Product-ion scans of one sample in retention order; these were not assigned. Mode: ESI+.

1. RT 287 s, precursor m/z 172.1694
# below 5%
102.0884,128.0642,130.0607,131.9361,143.0802
# 5-25%
88.0774
# above 25% of base peak
172.1709

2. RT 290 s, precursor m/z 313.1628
# 5-25%
125.0272,133.1020,209.1141,211.1335,237.1203,255.1286,277.2166,311.1877,311.2247
# above 25% of base peak
313.1612

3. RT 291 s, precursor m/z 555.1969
# 5-25%
80.0528,89.0586,115.0710,374.1412,391.1645,435.1828,473.2638,553.2731
# above 25% of base peak
553.1996,555.1978

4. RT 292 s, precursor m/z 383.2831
# below 5%
89.0592,133.0842,365.2083,366.2540
# 5-25%
172.1422,365.2523
# above 25% of base peak
171.1377

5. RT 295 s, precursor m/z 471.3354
# below 5%
89.0594,133.0859,177.1116,303.2173,454.3100,455.3083,471.3336
# 5-25%
172.1413,453.3062
# above 25% of base peak
171.1379

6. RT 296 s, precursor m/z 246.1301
# 5-25%
148.0850,161.0684,163.0280,189.0497,207.0530,231.0568,233.0802
# above 25% of base peak
171.1396,183.0766,246.1315

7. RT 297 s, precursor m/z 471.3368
# below 5%
89.0597,133.0852,173.1423,177.1116,455.3144
# 5-25%
172.1417,453.3046,454.3121,471.3373
# above 25% of base peak
171.1377

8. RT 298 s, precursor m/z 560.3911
# below 5%
177.1117,419.2246,542.3618,560.3953
# 5-25%
89.0598,133.0856,172.1413,541.3582
# above 25% of base peak
171.1378,558.3852

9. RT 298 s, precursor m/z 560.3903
# below 5%
89.0592,177.1132,303.2171,560.3885
# 5-25%
133.0858,172.1413,541.3586,542.3616
# above 25% of base peak
171.1381,558.3853

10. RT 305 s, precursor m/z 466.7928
# below 5%
339.7223
# 5-25%
89.0588,111.0782,133.0848,172.1400,177.1117,267.1919,407.1959,414.1560
# above 25% of base peak
171.1374

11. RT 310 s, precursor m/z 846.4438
# 5-25%
135.0820,147.0648,281.1383,416.2119,417.2223,432.2430,433.2436
# above 25% of base peak
119.0855,415.2116,437.1944

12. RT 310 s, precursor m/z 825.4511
# 5-25%
120.0905,409.2197,410.2286,413.2291,438.2021,439.2035,468.2873,823.4858
# above 25% of base peak
437.1943,823.3900

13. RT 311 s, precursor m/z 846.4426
# 5-25%
129.0560,133.0645,281.1371,416.2120,432.2408,433.2366
# above 25% of base peak
119.0860,135.0814,415.2105,437.1909

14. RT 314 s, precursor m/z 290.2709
# 5-25%
86.0585,88.0767,109.0958,118.0910,137.0985,145.0559,174.2175,178.9904
# above 25% of base peak
242.2476,290.2715

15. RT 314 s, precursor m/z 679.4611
# 5-25%
254.9232,335.1663,343.1267,358.1522,371.1651,430.7717,513.7956,630.3683,677.2957
# above 25% of base peak
679.4592

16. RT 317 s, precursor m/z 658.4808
# 5-25%
89.0564,176.1334,349.2632,656.3278,658.4751
# above 25% of base peak
117.0907,175.1330,185.1527,233.1776,291.2117

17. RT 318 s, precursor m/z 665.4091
# 5-25%
163.0869,232.1349,335.1667,353.1697,358.1540,662.3182,662.4111,663.4166
# above 25% of base peak
357.1456,665.4098

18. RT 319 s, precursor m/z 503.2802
# 5-25%
83.0499,133.0855,229.1568,247.1696,322.2582,357.1522,427.2646,457.2718,501.3009
# above 25% of base peak
503.2853

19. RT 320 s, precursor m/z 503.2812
# below 5%
87.0488,187.1555,247.1665,283.1494,348.2205,393.1659,447.8462
# 5-25%
457.2735,501.2987
# above 25% of base peak
503.2860

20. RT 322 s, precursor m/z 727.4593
# below 5%
417.2902
# 5-25%
133.0833,323.2547,357.2748,416.2867,434.2999,724.3209,725.3463
# above 25% of base peak
415.2825,433.2921

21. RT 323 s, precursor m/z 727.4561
# below 5%
177.1158
# 5-25%
323.2567,357.2776,413.2611,417.2844,433.2937,434.2931,725.3438
# above 25% of base peak
415.2833,416.2835

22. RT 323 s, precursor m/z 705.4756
# 5-25%
221.1536,275.2010,321.2596,339.2661,355.2600,356.2751,373.2755,375.2922
# above 25% of base peak
357.2795,358.2799

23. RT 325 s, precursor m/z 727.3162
# 5-25%
133.0810,191.0955,269.2068,402.2404,413.2687,665.3143,667.3051,703.3058
# above 25% of base peak
725.3322,727.3190

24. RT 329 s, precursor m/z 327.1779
# 5-25%
91.0546,92.0629,95.0145,119.0839,131.0444,149.1305,165.1304,171.0128,193.1940
# above 25% of base peak
327.1751

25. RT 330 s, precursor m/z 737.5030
# below 5%
307.1758,329.2316,408.2022,559.2606,679.3406,734.3799
# 5-25%
146.0985,177.1395,405.1578
# above 25% of base peak
737.5018

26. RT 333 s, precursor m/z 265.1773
# 5-25%
107.0901,226.2494
# above 25% of base peak
98.9849,265.1740

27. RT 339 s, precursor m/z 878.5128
# below 5%
89.0601,131.0695,219.1172,777.5750
# 5-25%
199.1680,763.5141,783.5342,803.5871
# above 25% of base peak
781.5271,782.5344

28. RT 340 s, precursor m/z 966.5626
# below 5%
614.8428,621.2947,866.6547,872.5997
# 5-25%
864.6439,865.6339,871.5931,891.6423
# above 25% of base peak
869.5815,870.5815

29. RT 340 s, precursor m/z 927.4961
# below 5%
177.1084
# 5-25%
89.0600,795.4041,825.5448,827.5568,828.5464,847.5988,848.6096
# above 25% of base peak
826.5580,927.4958

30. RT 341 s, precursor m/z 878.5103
# below 5%
133.0863,199.1678,763.5018,777.5753,781.4393,797.5014,861.4722
# 5-25%
783.5415
# above 25% of base peak
781.5306,782.5315

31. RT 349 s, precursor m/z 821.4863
# below 5%
171.1373,172.1395,739.5039
# 5-25%
179.0533,215.1251,737.5053,738.5087,818.5490,819.5081
# above 25% of base peak
821.4901

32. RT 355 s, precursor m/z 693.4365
# below 5%
233.1931,513.3041,691.4585
# 5-25%
213.1816,633.3218,644.4096,644.9064,689.4547,690.4464
# above 25% of base peak
693.4426

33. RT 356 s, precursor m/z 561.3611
# 5-25%
89.0610,133.0867,501.8409,509.8513,510.3525,513.3259,559.3793
# above 25% of base peak
512.3191,512.8372,561.3669

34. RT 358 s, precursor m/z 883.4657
# below 5%
763.5018,879.5424,881.4243
# 5-25%
781.5304,782.5399,783.5312,803.5667,804.5768,880.5522
# above 25% of base peak
883.4637

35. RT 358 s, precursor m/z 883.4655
# below 5%
133.0848,784.5317
# 5-25%
89.0599,763.5182,782.5455,783.5436,803.5829,879.5170,881.4136
# above 25% of base peak
883.4683

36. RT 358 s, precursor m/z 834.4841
# below 5%
149.1308,479.2788,759.4019
# 5-25%
133.0881,737.4219,738.5102,739.5062,759.5417,779.3903
# above 25% of base peak
737.5040

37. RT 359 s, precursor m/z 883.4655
# below 5%
763.5231
# 5-25%
701.3477,781.5225,783.5388,803.5818,804.5755,879.5366,881.4116
# above 25% of base peak
782.5241,883.4725

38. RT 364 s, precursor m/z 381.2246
# below 5%
76.9399,83.0833,177.0755,185.0252,261.1809,321.2545
# 5-25%
95.0844,123.1184,321.2041
# above 25% of base peak
381.2270

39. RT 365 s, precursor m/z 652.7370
# above 25% of base peak
89.0602,133.0878,144.0763,177.1109,199.1671,221.1392,232.1340,265.1635,650.7500,652.7375

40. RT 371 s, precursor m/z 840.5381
# below 5%
227.2001,228.2038,639.3596,836.5837,838.5066,839.0073
# 5-25%
837.5046,838.0030
# above 25% of base peak
840.5389

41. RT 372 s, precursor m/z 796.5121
# below 5%
133.0855,227.2010,228.2040,595.3312,792.5582,793.4754,793.9775,794.4775
# above 25% of base peak
796.5119

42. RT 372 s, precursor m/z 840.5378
# below 5%
227.2014,228.2045,639.3579,836.5839,837.5032,838.0015,838.5026
# above 25% of base peak
840.5399

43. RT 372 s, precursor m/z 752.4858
# below 5%
133.0867,227.1995,551.3048,748.5353,749.4533,749.9559,750.4562
# above 25% of base peak
752.4852

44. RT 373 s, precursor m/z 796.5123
# below 5%
227.1996,228.2050,595.3293,792.5683
# above 25% of base peak
796.5121

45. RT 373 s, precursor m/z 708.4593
# below 5%
507.2783
# above 25% of base peak
708.4603

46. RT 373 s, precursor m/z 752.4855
# below 5%
133.0847,227.2010,228.2048,551.3042
# above 25% of base peak
752.4855

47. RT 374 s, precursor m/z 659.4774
# below 5%
177.1128,229.2075,463.2531,642.4506
# 5-25%
89.0598,133.0858,228.2040,641.4473,659.4777
# above 25% of base peak
227.2008

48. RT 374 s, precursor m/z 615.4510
# below 5%
177.1112,229.2064,419.2255
# 5-25%
89.0595,133.0856,228.2035,597.4215,598.4245,615.4506
# above 25% of base peak
227.2005

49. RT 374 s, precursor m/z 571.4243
# below 5%
89.0597,133.0859,177.1118,229.2076,375.1987,554.3987
# 5-25%
228.2042,553.3953,571.4258
# above 25% of base peak
227.2008

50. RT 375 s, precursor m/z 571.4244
# below 5%
89.0599,177.1124,229.2067,555.4023
# 5-25%
133.0859,228.2043,553.3960,554.3993,571.4252
# above 25% of base peak
227.2011

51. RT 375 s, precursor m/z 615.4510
# below 5%
89.0596,133.0859,177.1113,419.2251,553.3953,598.4252
# 5-25%
228.2042,597.4228,615.4513
# above 25% of base peak
227.2008

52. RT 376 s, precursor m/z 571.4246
# below 5%
89.0595,133.0860,177.1122,229.2068,375.2002
# 5-25%
228.2039,553.3953,554.3994,571.4244
# above 25% of base peak
227.2006

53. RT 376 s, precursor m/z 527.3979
# below 5%
89.0595,133.0853,177.1119,229.2074,511.3721
# 5-25%
228.2040,509.3687,510.3720,527.3973
# above 25% of base peak
227.2007

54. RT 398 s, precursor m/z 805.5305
# below 5%
89.0593,123.1195,133.0854,227.2046,729.4158,749.4006,801.5891,802.5561,803.4965
# above 25% of base peak
805.5272

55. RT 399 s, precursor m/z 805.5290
# below 5%
87.0421,89.0616,221.1405,307.2631,325.2727,569.3599,801.5003,801.5840,803.5178
# above 25% of base peak
805.5271

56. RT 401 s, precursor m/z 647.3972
# below 5%
85.1040,95.0836,133.0873,307.2601,643.4060
# 5-25%
285.2568,325.2698,644.4095,645.4159
# above 25% of base peak
647.3987

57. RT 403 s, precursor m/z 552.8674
# 5-25%
89.0609,133.0864,177.1125,550.3366,551.2646,551.3123,552.8683
# above 25% of base peak
227.2009,255.2316,256.2348

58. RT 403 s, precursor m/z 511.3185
# below 5%
177.1145,188.1028,211.2070,221.1390,508.8424
# 5-25%
89.0597,133.0854,256.2358
# above 25% of base peak
255.2317,511.3174

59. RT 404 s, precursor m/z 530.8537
# below 5%
293.2025
# 5-25%
89.0604,133.0856,177.1124,256.2342,522.3420,522.8470,529.3167,530.8585
# above 25% of base peak
255.2322

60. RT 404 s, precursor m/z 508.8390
# below 5%
166.0916,177.1125,211.2053,395.2251,508.8361
# 5-25%
89.0597,133.0854,256.2371,500.3307
# above 25% of base peak
255.2327

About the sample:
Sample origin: Homo sapiens
Instrument: maXis impact HD
Study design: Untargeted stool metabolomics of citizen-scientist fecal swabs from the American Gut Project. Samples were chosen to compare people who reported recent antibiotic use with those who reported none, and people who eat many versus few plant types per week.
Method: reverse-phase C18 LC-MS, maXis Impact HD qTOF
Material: stool (fecal swab)
Extract: 90% ethanol-water
Project: American Gut Phase 1 - Metabolomics
Accession: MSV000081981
